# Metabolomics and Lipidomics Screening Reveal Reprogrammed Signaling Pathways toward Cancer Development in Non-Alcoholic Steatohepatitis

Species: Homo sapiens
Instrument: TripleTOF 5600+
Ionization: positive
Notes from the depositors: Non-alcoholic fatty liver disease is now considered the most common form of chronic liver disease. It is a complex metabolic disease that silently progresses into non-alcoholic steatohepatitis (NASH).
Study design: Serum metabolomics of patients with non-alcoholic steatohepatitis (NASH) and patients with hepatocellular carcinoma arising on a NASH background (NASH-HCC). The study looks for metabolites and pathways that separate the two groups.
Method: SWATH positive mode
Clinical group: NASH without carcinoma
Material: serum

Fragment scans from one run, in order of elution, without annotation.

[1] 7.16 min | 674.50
|m/z|相対強度|
|---|---|
|355.0699|60|
|429.0910|91|
|569.2767|61|
|616.3668|192|
|617.3755|65|
|652.3237|63|
|652.3789|73|
|654.3311|1000|
|655.3362|496|
|656.3586|961|
|657.3623|411|
|658.3530|197|
|667.3777|169|
|668.3603|161|
|669.3608|58|
|670.3345|431|
|671.3367|172|
|672.3316|726|

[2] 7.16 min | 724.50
|m/z|相対強度|
|---|---|
|379.2001|404|
|638.3522|708|
|639.3631|490|
|642.3863|693|
|643.3970|882|
|644.4166|404|
|654.3512|461|
|683.4280|402|
|705.3937|531|
|707.4241|566|
|709.4139|1000|
|710.4338|676|
|711.3676|534|
|713.4127|426|
|717.4050|822|
|718.4319|428|
|721.3783|627|
|722.4072|483|

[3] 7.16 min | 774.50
|m/z|相対強度|
|---|---|
|750.4337|207|
|751.4179|221|
|753.4105|248|
|754.4083|213|
|756.4595|199|
|758.2140|226|
|758.4000|129|
|759.4229|207|
|760.2285|191|
|761.2308|98|
|764.4241|142|
|765.2670|144|
|765.3937|930|
|766.4068|504|
|767.4218|1000|
|768.4177|407|
|769.4323|286|
|771.3633|133|

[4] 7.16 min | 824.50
|m/z|相対強度|
|---|---|
|112.8943|416|
|355.0670|369|
|638.3595|435|
|656.3571|357|
|734.4289|420|
|745.3873|362|
|749.4119|918|
|765.3815|495|
|766.4164|687|
|800.4311|597|
|805.3936|528|
|808.4555|709|
|809.4159|555|
|809.4747|602|
|811.4001|1000|
|815.4081|580|
|821.4114|355|
|822.3790|379|

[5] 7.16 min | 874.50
|m/z|相対強度|
|---|---|
|808.4504|415|
|850.4795|213|
|851.2921|645|
|853.5157|700|
|854.4896|747|
|856.3813|214|
|857.4396|214|
|860.4639|596|
|860.5182|351|
|861.4684|214|
|861.5320|1000|
|862.5212|540|
|863.5312|406|
|864.4777|431|
|865.4951|621|
|866.4341|488|
|867.4650|244|
|868.4206|327|

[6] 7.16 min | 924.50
|m/z|相対強度|
|---|---|
|112.8960|119|
|429.0953|143|
|588.4845|142|
|902.4697|215|
|903.5504|216|
|905.4360|197|
|905.4900|1000|
|906.3921|227|
|906.4902|809|
|907.2779|188|
|907.4844|385|
|908.2699|137|
|908.4803|237|
|910.4788|119|
|912.4755|79|
|920.5479|158|
|920.6415|79|
|921.4989|119|

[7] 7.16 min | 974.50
|m/z|相対強度|
|---|---|
|864.3262|170|
|916.2448|281|
|945.3492|165|
|953.4354|143|
|954.5187|286|
|956.5543|144|
|957.4453|213|
|961.5281|190|
|961.8574|468|
|962.1838|358|
|962.5303|359|
|963.4634|404|
|964.5451|227|
|966.4333|167|
|968.4846|288|
|969.5328|216|
|971.5736|217|
|972.5804|1000|

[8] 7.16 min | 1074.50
|m/z|相対強度|
|---|---|
|112.8943|347|
|114.8967|383|
|1019.3062|393|
|1029.5575|395|
|1039.8784|397|
|1048.2792|797|
|1052.3938|499|
|1052.8362|399|
|1053.4844|499|
|1056.3236|1000|
|1056.5806|500|
|1060.6102|702|
|1061.7040|802|
|1062.2482|401|
|1064.8281|703|
|1065.5232|804|
|1066.4684|402|
|1072.1716|302|

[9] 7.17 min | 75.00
|m/z|相対強度|
|---|---|
|51.0225|34|
|53.0027|75|
|53.0393|17|
|54.0043|29|
|55.0555|35|
|56.0480|24|
|58.0662|13|
|59.0498|1000|
|60.0464|93|
|61.0361|140|
|62.0298|25|
|65.0431|39|
|69.0434|131|
|70.0631|30|
|72.0433|34|
|72.0819|27|
|72.9357|13|

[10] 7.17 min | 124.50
|m/z|相対強度|
|---|---|
|56.0486|82|
|58.0651|761|
|59.0498|498|
|59.0730|243|
|65.0390|172|
|70.0652|154|
|72.0815|117|
|73.0658|110|
|77.0379|137|
|79.0536|92|
|89.0600|87|
|91.0541|188|
|108.0803|98|
|109.0113|99|
|114.0930|118|
|117.1001|93|
|118.0871|1000|
|121.0295|111|

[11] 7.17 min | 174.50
|m/z|相対強度|
|---|---|
|70.0655|278|
|91.0544|188|
|117.0580|191|
|118.0661|375|
|120.0827|266|
|128.0692|1000|
|130.0664|230|
|135.0451|530|
|143.0717|221|
|146.0632|298|
|149.0256|603|
|152.0712|284|
|153.0734|213|
|154.0749|209|
|156.1090|215|
|158.0993|207|
|162.1133|934|
|163.0384|210|

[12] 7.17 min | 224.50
|m/z|相対強度|
|---|---|
|60.0802|94|
|85.0274|374|
|115.0524|91|
|117.0616|105|
|118.0642|349|
|130.0633|135|
|143.0703|164|
|144.0791|251|
|146.0590|542|
|149.0221|189|
|165.0548|98|
|170.0595|167|
|187.0951|282|
|188.0699|1000|
|189.0748|189|
|205.1568|204|
|211.1458|104|
|220.1815|129|

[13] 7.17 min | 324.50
|m/z|相対強度|
|---|---|
|86.0599|219|
|89.0593|735|
|93.0693|96|
|107.0859|105|
|133.0852|648|
|135.1160|509|
|164.1059|320|
|177.1108|438|
|178.1185|171|
|182.1153|156|
|188.0695|150|
|220.1701|1000|
|221.1716|279|
|239.1465|118|
|283.1740|150|
|305.2199|394|
|306.2268|82|
|307.1053|97|

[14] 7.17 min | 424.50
|m/z|相対強度|
|---|---|
|149.0244|150|
|207.0308|209|
|221.0853|261|
|281.0500|173|
|295.1027|317|
|351.2007|159|
|366.2373|183|
|401.2447|211|
|404.1944|1000|
|405.2068|346|
|409.2039|242|
|411.2184|912|
|412.2295|245|
|414.1830|219|
|418.2473|160|
|419.2658|559|
|420.1935|212|
|420.2623|211|

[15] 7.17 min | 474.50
|m/z|相対強度|
|---|---|
|221.0823|132|
|233.1647|123|
|281.0490|106|
|295.1013|120|
|341.0164|283|
|342.0190|108|
|369.1194|116|
|429.0864|183|
|430.0901|154|
|445.1207|409|
|445.2705|229|
|446.1252|162|
|447.1193|108|
|453.2441|256|
|453.7438|121|
|463.2905|1000|
|464.2876|299|
|471.2651|112|

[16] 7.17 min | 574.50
|m/z|相対強度|
|---|---|
|475.2950|111|
|487.2994|100|
|551.2138|76|
|554.3304|142|
|555.2499|85|
|556.3326|134|
|557.2722|304|
|559.2693|206|
|559.3101|179|
|560.3338|126|
|561.2512|143|
|561.3050|148|
|562.2744|179|
|564.2964|126|
|568.3014|77|
|569.2343|99|
|570.3166|172|
|572.3371|1000|

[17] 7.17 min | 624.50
|m/z|相対強度|
|---|---|
|355.0722|223|
|356.0722|74|
|513.3060|54|
|531.3167|111|
|553.2996|61|
|598.3576|91|
|610.1820|284|
|610.3160|74|
|611.1830|188|
|612.1830|136|
|612.3375|105|
|613.1918|55|
|613.3473|59|
|614.3467|151|
|615.3628|59|
|616.3734|1000|
|617.3735|437|
|618.3699|126|

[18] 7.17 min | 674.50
|m/z|相対強度|
|---|---|
|429.0950|76|
|569.2852|68|
|616.3730|180|
|638.3620|100|
|651.3207|76|
|652.3503|74|
|654.3392|1000|
|655.3468|538|
|656.3644|785|
|657.3612|357|
|658.3550|133|
|667.3816|147|
|668.3718|108|
|669.3649|88|
|670.3467|576|
|671.3354|97|
|671.3801|113|
|672.3387|613|

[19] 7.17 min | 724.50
|m/z|相対強度|
|---|---|
|363.2321|764|
|624.3843|706|
|638.3500|982|
|642.3855|656|
|683.4016|921|
|695.4247|618|
|697.4689|556|
|700.4072|804|
|701.2311|561|
|701.3755|619|
|706.3444|1000|
|707.3918|808|
|709.4360|687|
|710.4377|560|
|713.3940|565|
|714.4361|625|
|715.4399|942|
|720.4188|664|

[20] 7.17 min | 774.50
|m/z|相対強度|
|---|---|
|728.4520|100|
|750.4311|179|
|751.4188|263|
|753.4052|205|
|754.4183|117|
|755.4017|102|
|757.4504|143|
|758.2384|92|
|758.4210|257|
|759.2249|140|
|759.4363|118|
|760.2089|95|
|764.4318|133|
|765.3980|1000|
|766.4094|339|
|767.4131|966|
|768.4280|524|
|769.3992|192|

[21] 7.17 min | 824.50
|m/z|相対強度|
|---|---|
|745.3998|352|
|749.4060|457|
|750.4182|907|
|765.3994|536|
|792.3741|569|
|801.5031|551|
|802.4070|709|
|802.8427|365|
|803.3870|573|
|806.4854|395|
|807.4256|474|
|808.4579|367|
|809.4387|1000|
|810.4875|733|
|812.3861|632|
|817.4658|526|
|820.4599|530|
|821.4012|527|

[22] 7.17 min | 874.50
|m/z|相対強度|
|---|---|
|112.8953|246|
|747.7305|226|
|782.3478|245|
|850.4686|256|
|851.4001|256|
|852.4391|337|
|853.5144|354|
|854.4649|224|
|855.5096|320|
|860.4969|451|
|861.5080|1000|
|862.5190|646|
|864.3712|193|
|864.4803|435|
|865.4919|243|
|866.4124|533|
|867.5881|290|
|868.3748|550|

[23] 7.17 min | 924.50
|m/z|相対強度|
|---|---|
|900.5023|81|
|903.4985|55|
|904.5547|83|
|905.4758|1000|
|906.2452|77|
|906.3217|72|
|906.4898|389|
|906.9425|72|
|907.2609|86|
|907.5013|178|
|908.4124|64|
|908.4902|109|
|909.4356|72|
|910.2525|118|
|912.2110|82|
|912.4730|63|
|920.4802|64|
|920.5310|78|

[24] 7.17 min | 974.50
|m/z|相対強度|
|---|---|
|949.5092|276|
|953.4223|330|
|955.5582|415|
|958.4628|173|
|958.5864|262|
|959.5573|173|
|961.5502|349|
|961.8583|315|
|962.1976|610|
|962.8254|209|
|963.4911|541|
|964.4631|278|
|966.4113|263|
|967.4175|210|
|968.4537|192|
|969.4605|174|
|971.4528|210|
|972.5757|1000|

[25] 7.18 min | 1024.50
|m/z|相対強度|
|---|---|
|1000.6202|376|
|1001.1367|404|
|1001.6574|830|
|1002.5459|671|
|1003.1631|428|
|1003.4810|428|
|1003.5562|565|
|1005.5773|512|
|1007.4584|750|
|1010.1257|674|
|1010.3196|648|
|1013.8400|484|
|1014.6129|675|
|1015.0814|407|
|1016.7108|377|
|1017.9202|431|
|1018.5201|1000|
|1022.5436|432|

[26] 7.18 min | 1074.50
|m/z|相対強度|
|---|---|
|1052.2563|854|
|1052.5850|711|
|1052.6385|569|
|1053.4412|569|
|1054.5696|646|
|1055.6948|570|
|1056.0436|570|
|1056.3649|570|
|1056.5322|998|
|1058.7531|999|
|1060.6365|648|
|1061.4382|1000|
|1061.6028|571|
|1062.5612|572|
|1062.8506|865|
|1064.4771|572|
|1067.2894|573|
|1068.2955|573|

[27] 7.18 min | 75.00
|m/z|相対強度|
|---|---|
|51.0239|24|
|53.0008|151|
|53.0388|94|
|54.0001|24|
|55.0531|34|
|56.0477|40|
|58.0359|38|
|59.0499|1000|
|60.0417|71|
|60.0538|19|
|61.0381|231|
|65.0376|30|
|68.8373|31|
|69.0422|203|
|70.0583|101|
|71.0497|14|
|72.0453|18|
|72.0788|18|

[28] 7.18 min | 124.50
|m/z|相対強度|
|---|---|
|58.0656|1000|
|59.0484|313|
|59.0739|217|
|65.0380|308|
|70.0652|140|
|72.0824|127|
|73.0642|144|
|77.0393|107|
|79.0538|145|
|84.0413|83|
|84.9604|104|
|91.0547|207|
|93.0712|79|
|114.0914|87|
|118.0855|895|
|119.0882|105|
|121.0317|129|
|122.0959|95|

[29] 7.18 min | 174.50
|m/z|相対強度|
|---|---|
|65.0394|305|
|70.0672|372|
|84.0804|376|
|84.9619|306|
|103.0430|375|
|115.0543|296|
|118.0665|437|
|125.0961|484|
|128.0716|952|
|135.0444|673|
|146.0616|544|
|149.0243|967|
|152.0693|428|
|154.1262|460|
|155.1541|354|
|162.1145|1000|
|163.0416|473|
|170.0974|318|

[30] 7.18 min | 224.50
|m/z|相対強度|
|---|---|
|59.0580|90|
|60.0793|97|
|85.0271|505|
|117.0632|119|
|118.0657|316|
|119.0744|81|
|130.0630|99|
|143.0748|117|
|144.0817|241|
|146.0600|717|
|149.0227|259|
|159.0677|104|
|170.0601|161|
|187.0952|211|
|188.0699|1000|
|189.0728|142|
|205.1591|213|
|220.1808|98|

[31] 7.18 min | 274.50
|m/z|相対強度|
|---|---|
|57.0692|31|
|121.0284|41|
|133.0832|39|
|149.0227|1000|
|150.0264|124|
|152.1058|35|
|180.1375|83|
|198.0580|34|
|203.1050|29|
|205.0833|121|
|209.1268|31|
|237.1613|31|
|253.1785|29|
|255.1658|64|
|262.1380|29|
|263.1372|33|
|265.1888|56|
|270.2755|40|

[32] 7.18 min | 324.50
|m/z|相対強度|
|---|---|
|86.0603|124|
|89.0607|357|
|133.0860|719|
|135.1162|312|
|164.1080|85|
|177.1133|367|
|178.1193|88|
|182.1182|145|
|188.0703|89|
|220.1695|1000|
|221.1383|114|
|221.1725|213|
|249.1580|88|
|283.1745|130|
|305.1616|95|
|305.2222|488|
|306.2274|110|
|321.1414|110|

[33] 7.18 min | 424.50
|m/z|相対強度|
|---|---|
|221.0832|147|
|295.1039|201|
|351.2016|166|
|366.2368|229|
|367.2380|134|
|395.2311|125|
|401.2448|291|
|404.1968|1000|
|405.1949|173|
|406.1894|112|
|407.1722|132|
|409.2027|202|
|411.2244|898|
|412.2298|120|
|418.7498|108|
|419.2647|550|
|420.1913|114|
|420.2637|207|

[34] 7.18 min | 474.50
|m/z|相対強度|
|---|---|
|120.0799|110|
|221.0839|111|
|233.1639|155|
|261.1592|88|
|341.0126|268|
|369.1204|114|
|429.0908|148|
|430.0901|101|
|445.1157|169|
|445.2658|431|
|446.2733|117|
|453.2440|277|
|453.7469|104|
|461.2760|134|
|463.1603|100|
|463.2878|1000|
|464.2903|328|
|465.2971|98|

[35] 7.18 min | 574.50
|m/z|相対強度|
|---|---|
|246.1260|136|
|485.2712|191|
|487.2853|166|
|516.3016|124|
|554.2206|150|
|554.3112|123|
|555.2267|123|
|557.2690|521|
|559.2401|129|
|559.3074|399|
|560.3300|118|
|561.2707|454|
|562.2856|211|
|563.3833|129|
|564.2726|135|
|568.3368|169|
|570.3324|228|
|572.3398|1000|

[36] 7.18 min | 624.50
|m/z|相対強度|
|---|---|
|355.0697|180|
|356.0715|51|
|357.0711|45|
|531.3172|104|
|553.3065|46|
|598.3633|76|
|600.3716|46|
|610.1885|272|
|610.3081|73|
|611.1814|191|
|612.1731|141|
|612.3364|135|
|613.1917|54|
|613.3367|58|
|614.3503|120|
|616.3726|1000|
|617.3718|440|
|618.3712|179|

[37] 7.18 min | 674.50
|m/z|相対強度|
|---|---|
|429.0913|57|
|598.3715|49|
|616.3584|241|
|617.3684|54|
|650.3227|54|
|651.3236|67|
|654.3338|1000|
|655.3397|394|
|656.3539|710|
|657.3622|266|
|658.3544|95|
|659.3685|73|
|667.3696|121|
|668.3569|171|
|670.3311|555|
|671.3284|120|
|671.3768|74|
|672.3386|610|

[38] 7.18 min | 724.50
|m/z|相対強度|
|---|---|
|363.2271|441|
|598.3572|396|
|624.3664|542|
|638.3549|479|
|642.3833|673|
|654.3453|397|
|677.3607|461|
|683.4149|497|
|702.3325|502|
|709.4359|541|
|710.4241|723|
|711.4133|687|
|712.4548|435|
|713.4022|543|
|714.3989|398|
|717.4169|1000|
|718.4183|362|
|722.3475|364|

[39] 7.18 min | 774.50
|m/z|相対強度|
|---|---|
|725.4240|105|
|727.4485|223|
|728.4382|127|
|741.4006|115|
|750.4160|285|
|751.4112|114|
|753.4172|170|
|754.4217|148|
|756.4414|227|
|758.2202|110|
|758.4199|100|
|759.2073|116|
|764.4352|150|
|765.3984|930|
|766.3958|450|
|767.4310|1000|
|768.4298|434|
|769.4032|184|

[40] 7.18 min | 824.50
|m/z|相対強度|
|---|---|
|596.5425|674|
|630.4639|687|
|749.4439|668|
|750.4057|749|
|764.3814|757|
|803.3831|606|
|806.3982|777|
|809.4658|1000|
|809.5303|785|
|811.4062|652|
|811.4755|606|
|813.3524|607|
|814.3942|783|
|819.1874|658|
|819.4057|609|
|820.4733|784|
|821.4687|658|
|822.4433|697|

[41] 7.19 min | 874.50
|m/z|相対強度|
|---|---|
|586.4860|283|
|594.5367|228|
|792.4733|263|
|803.3636|265|
|816.4977|267|
|838.5033|542|
|851.4547|341|
|852.5082|857|
|853.5105|273|
|854.4160|273|
|860.4673|1000|
|861.5445|792|
|862.5039|311|
|863.5193|275|
|864.4705|553|
|865.4935|416|
|867.5601|275|
|869.3995|276|

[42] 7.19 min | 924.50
|m/z|相対強度|
|---|---|
|901.4992|67|
|903.5128|173|
|904.4528|68|
|905.4839|1000|
|906.2991|67|
|906.4861|652|
|907.4324|90|
|907.4936|151|
|908.2494|129|
|908.5146|107|
|909.4570|123|
|909.5084|56|
|910.4517|235|
|910.8900|100|
|920.5060|135|
|921.5387|136|
|922.0112|192|
|922.4857|79|

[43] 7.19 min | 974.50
|m/z|相対強度|
|---|---|
|896.2448|155|
|949.5695|181|
|952.4583|160|
|957.3808|160|
|958.5610|361|
|959.3851|484|
|959.5802|401|
|961.5206|384|
|961.8519|484|
|962.2008|425|
|962.5138|646|
|962.8382|241|
|963.4908|685|
|965.4539|241|
|966.4648|161|
|968.8508|244|
|969.5505|182|
|972.5942|1000|

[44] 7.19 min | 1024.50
|m/z|相対強度|
|---|---|
|1000.6156|578|
|1001.5307|481|
|1002.5972|866|
|1004.5337|513|
|1005.4802|866|
|1005.5863|544|
|1009.7132|386|
|1014.5251|384|
|1014.6331|453|
|1015.6485|897|
|1016.5220|577|
|1016.5956|515|
|1017.5764|388|
|1017.6888|385|
|1017.9352|1000|
|1018.1080|642|
|1018.4941|388|
|1018.7499|449|

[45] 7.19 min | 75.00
|m/z|相対強度|
|---|---|
|51.0238|25|
|53.0014|122|
|53.0379|43|
|55.0540|29|
|56.9669|15|
|59.0483|1000|
|60.0487|121|
|60.0776|31|
|61.0355|250|
|62.0393|31|
|63.0074|19|
|63.9989|25|
|65.0364|26|
|69.0439|96|
|70.0651|96|
|71.0482|30|
|72.0795|40|
|73.0607|20|

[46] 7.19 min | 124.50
|m/z|相対強度|
|---|---|
|55.0544|58|
|58.0653|614|
|59.0485|313|
|59.0728|165|
|65.0387|222|
|70.0657|115|
|72.0818|114|
|73.0651|97|
|77.0385|77|
|79.0540|65|
|83.0851|58|
|91.0539|78|
|116.0768|80|
|118.0862|1000|
|119.0865|107|
|120.0757|57|
|121.0313|74|
|121.0968|76|

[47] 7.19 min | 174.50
|m/z|相対強度|
|---|---|
|70.0652|275|
|110.0609|224|
|115.0535|197|
|117.0653|195|
|118.0637|235|
|120.0803|348|
|128.0698|1000|
|133.0627|225|
|135.0438|296|
|149.0239|795|
|152.0690|343|
|153.0722|201|
|157.0893|186|
|158.0919|190|
|159.0678|200|
|162.1123|739|
|163.1163|271|
|170.0980|301|

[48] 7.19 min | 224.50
|m/z|相対強度|
|---|---|
|85.0265|399|
|91.0534|89|
|117.0643|95|
|118.0639|335|
|142.0623|107|
|143.0735|106|
|144.0789|194|
|145.0881|111|
|146.0583|638|
|149.0224|271|
|159.0653|167|
|165.0522|130|
|170.0605|202|
|187.0953|208|
|188.0706|1000|
|189.0717|205|
|205.1552|198|
|219.1722|115|

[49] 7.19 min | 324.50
|m/z|相対強度|
|---|---|
|86.0588|192|
|89.0584|613|
|107.0838|94|
|133.0843|555|
|135.1157|471|
|164.1035|185|
|177.1114|347|
|178.1183|185|
|182.1158|178|
|188.0683|93|
|220.1680|1000|
|221.1368|107|
|221.1700|119|
|301.1465|117|
|305.1552|115|
|305.2227|348|
|307.0930|94|
|320.1913|102|

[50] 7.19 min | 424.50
|m/z|相対強度|
|---|---|
|133.0855|125|
|207.0328|196|
|221.0848|149|
|295.1008|172|
|351.2022|233|
|366.2346|215|
|401.2511|573|
|402.2022|152|
|404.1946|1000|
|405.1975|298|
|406.1951|157|
|407.1643|141|
|409.1949|154|
|411.2169|740|
|412.2312|167|
|419.2639|527|
|420.1921|197|
|420.2645|295|

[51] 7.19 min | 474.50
|m/z|相対強度|
|---|---|
|120.0798|97|
|190.1216|121|
|221.0834|86|
|233.1646|95|
|341.0153|179|
|445.1215|176|
|445.2716|352|
|446.2762|99|
|453.2438|173|
|457.2228|107|
|461.2765|89|
|462.2928|94|
|463.2937|1000|
|464.2928|243|
|467.2536|116|
|469.2105|99|
|471.2611|87|
|472.2670|87|

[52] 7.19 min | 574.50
|m/z|相対強度|
|---|---|
|545.3434|124|
|549.7935|157|
|550.3250|107|
|553.8153|125|
|555.3046|159|
|556.3594|126|
|557.2748|280|
|559.2486|182|
|559.3167|446|
|560.3218|160|
|560.3510|206|
|561.2681|464|
|568.3189|213|
|569.3242|150|
|570.3275|196|
|571.1404|121|
|571.3364|208|
|572.3435|1000|

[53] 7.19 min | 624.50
|m/z|相対強度|
|---|---|
|355.0698|173|
|356.0706|71|
|531.3192|119|
|598.3555|98|
|599.3586|57|
|601.3718|61|
|610.1806|342|
|610.3062|113|
|611.1823|191|
|612.1797|153|
|612.3279|156|
|613.1854|79|
|614.3489|210|
|615.3594|93|
|616.3685|1000|
|617.3735|439|
|618.3779|209|
|619.3680|67|

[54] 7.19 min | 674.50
|m/z|相対強度|
|---|---|
|429.0896|85|
|569.2792|49|
|616.3601|134|
|617.3806|66|
|638.3509|80|
|650.3184|45|
|652.3188|44|
|654.3307|1000|
|655.3392|349|
|656.3559|791|
|657.3580|303|
|658.3530|121|
|667.3898|92|
|668.3585|95|
|669.3741|42|
|670.3304|483|
|671.3372|242|
|672.3282|609|

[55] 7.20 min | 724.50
|m/z|相対強度|
|---|---|
|624.3698|317|
|638.3683|405|
|642.3931|371|
|643.3932|440|
|670.3915|466|
|683.4037|558|
|707.3629|584|
|708.2834|337|
|709.4164|1000|
|712.4456|374|
|714.4281|392|
|715.4500|464|
|717.4282|555|
|719.4406|464|
|720.3524|323|
|721.3894|630|
|721.8942|270|
|722.3972|645|

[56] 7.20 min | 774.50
|m/z|相対強度|
|---|---|
|727.4397|176|
|728.4360|82|
|750.4326|169|
|751.4247|273|
|752.4275|96|
|753.4072|262|
|754.4196|151|
|756.4656|83|
|758.2195|70|
|758.4686|81|
|760.2222|97|
|765.4059|1000|
|766.4014|466|
|767.4213|854|
|768.4343|470|
|769.3959|163|
|769.4410|89|
|770.4167|74|

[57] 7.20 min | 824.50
|m/z|相対強度|
|---|---|
|112.8959|266|
|355.0703|260|
|750.4289|402|
|766.4070|355|
|802.3992|416|
|803.3998|417|
|803.4796|468|
|807.3672|313|
|808.4229|394|
|809.4612|1000|
|810.4414|316|
|810.4915|261|
|811.4181|977|
|813.4539|262|
|815.4005|262|
|816.4382|473|
|817.5016|687|
|822.4243|317|

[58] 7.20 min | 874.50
|m/z|相対強度|
|---|---|
|112.8964|226|
|644.4481|377|
|744.3906|192|
|804.3285|239|
|820.4360|322|
|837.4963|185|
|838.4869|244|
|850.4897|226|
|852.4424|412|
|853.5329|329|
|854.4724|641|
|860.4796|1000|
|861.4841|811|
|862.5342|207|
|864.4796|291|
|865.4768|438|
|866.5204|207|
|867.4720|249|

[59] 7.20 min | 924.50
|m/z|相対強度|
|---|---|
|485.2933|176|
|866.3043|150|
|894.4236|101|
|901.4398|152|
|905.4903|1000|
|906.2638|137|
|906.4745|556|
|907.5096|250|
|908.4780|170|
|909.2881|138|
|911.4387|136|
|912.5018|153|
|915.4391|256|
|919.4814|103|
|919.5457|129|
|920.4880|250|
|920.5453|86|
|924.5114|86|

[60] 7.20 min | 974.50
|m/z|相対強度|
|---|---|
|112.8961|188|
|951.6086|209|
|952.5890|209|
|957.4832|377|
|959.4575|252|
|961.5452|548|
|961.8503|614|
|962.2037|805|
|962.5402|714|
|962.9207|294|
|963.5068|546|
|964.5955|210|
|966.6108|297|
|968.3953|379|
|968.5338|337|
|969.5331|255|
|972.3920|338|
|972.6021|1000|

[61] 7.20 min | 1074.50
|m/z|相対強度|
|---|---|
|923.4296|371|
|1043.5439|395|
|1048.7603|396|
|1050.3844|792|
|1051.5153|396|
|1051.7625|396|
|1053.5088|600|
|1055.3838|893|
|1056.6121|349|
|1057.6206|450|
|1058.5630|695|
|1064.1554|498|
|1066.4048|499|
|1069.3213|399|
|1069.4664|399|
|1070.4418|400|
|1072.2280|300|
|1072.6119|1000|

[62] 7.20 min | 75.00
|m/z|相対強度|
|---|---|
|53.0031|148|
|53.0398|35|
|56.0515|48|
|58.8688|39|
|59.0504|1000|
|60.0462|101|
|60.0798|34|
|60.9894|25|
|61.0394|188|
|63.9944|13|
|65.0371|68|
|67.0556|49|
|68.0495|100|
|69.0450|197|
|70.0648|47|
|72.0790|37|
|73.0842|20|

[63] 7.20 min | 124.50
|m/z|相対強度|
|---|---|
|55.0527|62|
|58.0637|606|
|59.0482|188|
|59.0705|170|
|65.0382|169|
|70.0635|99|
|72.0795|156|
|73.0640|143|
|77.0374|112|
|80.0532|99|
|91.0527|74|
|109.0096|84|
|114.0634|86|
|114.0904|71|
|118.0849|1000|
|119.0892|100|
|121.0270|119|
|122.0971|67|

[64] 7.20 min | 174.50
|m/z|相対強度|
|---|---|
|70.0639|282|
|84.9585|204|
|98.0571|204|
|103.0391|261|
|120.0773|357|
|128.0681|1000|
|129.0704|231|
|135.0419|310|
|145.0588|206|
|149.0218|897|
|152.0671|350|
|154.1215|400|
|157.0938|219|
|158.0968|200|
|162.1102|919|
|163.0385|271|
|163.1174|213|
|170.0962|300|

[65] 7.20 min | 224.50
|m/z|相対強度|
|---|---|
|85.0277|622|
|93.0698|99|
|117.0656|104|
|118.0647|375|
|130.0653|159|
|143.0737|130|
|144.0812|285|
|145.0995|107|
|146.0597|614|
|147.0704|149|
|149.0239|278|
|165.0545|97|
|170.0607|173|
|187.0953|282|
|188.0708|1000|
|189.0744|137|
|205.1588|261|
|220.1777|119|

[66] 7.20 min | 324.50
|m/z|相対強度|
|---|---|
|86.0596|105|
|89.0606|379|
|133.0864|724|
|135.1175|287|
|164.1087|208|
|177.1154|416|
|178.1194|117|
|182.1199|147|
|220.1711|1000|
|221.1762|167|
|239.1595|108|
|283.1805|214|
|301.1446|110|
|305.1526|119|
|305.2232|511|
|318.1877|169|
|320.1986|114|
|321.1307|183|

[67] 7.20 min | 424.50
|m/z|相対強度|
|---|---|
|86.0605|291|
|87.0435|219|
|139.1139|244|
|185.1175|923|
|207.0307|268|
|221.0833|256|
|351.2105|232|
|366.2341|329|
|395.2275|198|
|401.2526|1000|
|402.2527|249|
|404.1959|954|
|405.1966|228|
|406.1867|359|
|409.2041|292|
|411.2255|814|
|419.2630|836|
|420.2630|345|

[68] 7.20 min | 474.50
|m/z|相対強度|
|---|---|
|147.0653|104|
|190.1218|154|
|221.0851|129|
|233.1678|157|
|275.1786|164|
|341.0201|291|
|342.0186|119|
|360.2327|163|
|429.0900|107|
|445.1241|117|
|445.2751|458|
|446.2849|112|
|453.2376|205|
|457.2862|106|
|463.2960|1000|
|464.2992|416|
|467.2551|148|
|469.2127|129|

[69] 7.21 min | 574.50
|m/z|相対強度|
|---|---|
|487.2815|236|
|505.2925|168|
|509.2638|150|
|535.1855|167|
|552.3674|200|
|554.3200|145|
|555.3078|213|
|557.2706|459|
|559.3010|310|
|560.3087|138|
|560.3448|170|
|561.2695|304|
|567.3208|215|
|568.3278|184|
|569.3079|153|
|570.3165|153|
|571.3278|211|
|572.3475|1000|

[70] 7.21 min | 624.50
|m/z|相対強度|
|---|---|
|355.0687|101|
|356.0700|66|
|531.3130|132|
|553.3062|52|
|598.3616|124|
|610.1799|256|
|610.3129|78|
|611.1870|174|
|611.3040|55|
|612.1815|100|
|612.3323|175|
|613.3442|76|
|614.3506|107|
|615.3568|73|
|616.3699|1000|
|617.3722|405|
|618.3835|161|
|619.3818|51|

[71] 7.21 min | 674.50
|m/z|相対強度|
|---|---|
|341.0179|62|
|429.0863|61|
|569.2655|68|
|616.3697|230|
|617.3832|63|
|638.3481|83|
|639.3593|56|
|654.3313|1000|
|655.3365|436|
|656.3563|686|
|657.3574|320|
|658.3414|133|
|667.3838|102|
|668.3540|158|
|669.3790|66|
|670.3490|493|
|671.3594|146|
|672.3326|487|

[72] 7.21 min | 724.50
|m/z|相対強度|
|---|---|
|363.2276|693|
|638.3508|627|
|642.3885|870|
|643.3938|434|
|654.3201|538|
|683.4095|1000|
|684.4084|625|
|697.4045|506|
|702.3632|806|
|709.4369|737|
|710.3928|435|
|710.4205|560|
|711.4239|407|
|713.4022|589|
|715.4480|460|
|718.4235|589|
|720.4880|1000|
|721.3808|772|

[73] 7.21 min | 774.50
|m/z|相対強度|
|---|---|
|727.4607|96|
|728.4617|81|
|750.4227|337|
|751.4125|238|
|752.4423|125|
|753.4205|235|
|754.4046|110|
|756.3762|101|
|756.4829|116|
|757.4567|79|
|758.2243|138|
|764.4268|138|
|765.4047|1000|
|766.4097|411|
|767.4289|925|
|768.4324|397|
|769.4377|182|
|770.4073|105|

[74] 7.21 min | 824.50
|m/z|相対強度|
|---|---|
|727.4249|734|
|730.4158|553|
|786.4017|632|
|800.4064|510|
|801.8414|608|
|803.3738|707|
|803.4695|866|
|806.4319|484|
|808.4518|582|
|809.4359|645|
|810.4454|742|
|811.4144|905|
|813.4008|1000|
|814.2952|771|
|817.3527|487|
|819.3647|422|
|820.4321|646|
|822.3924|714|
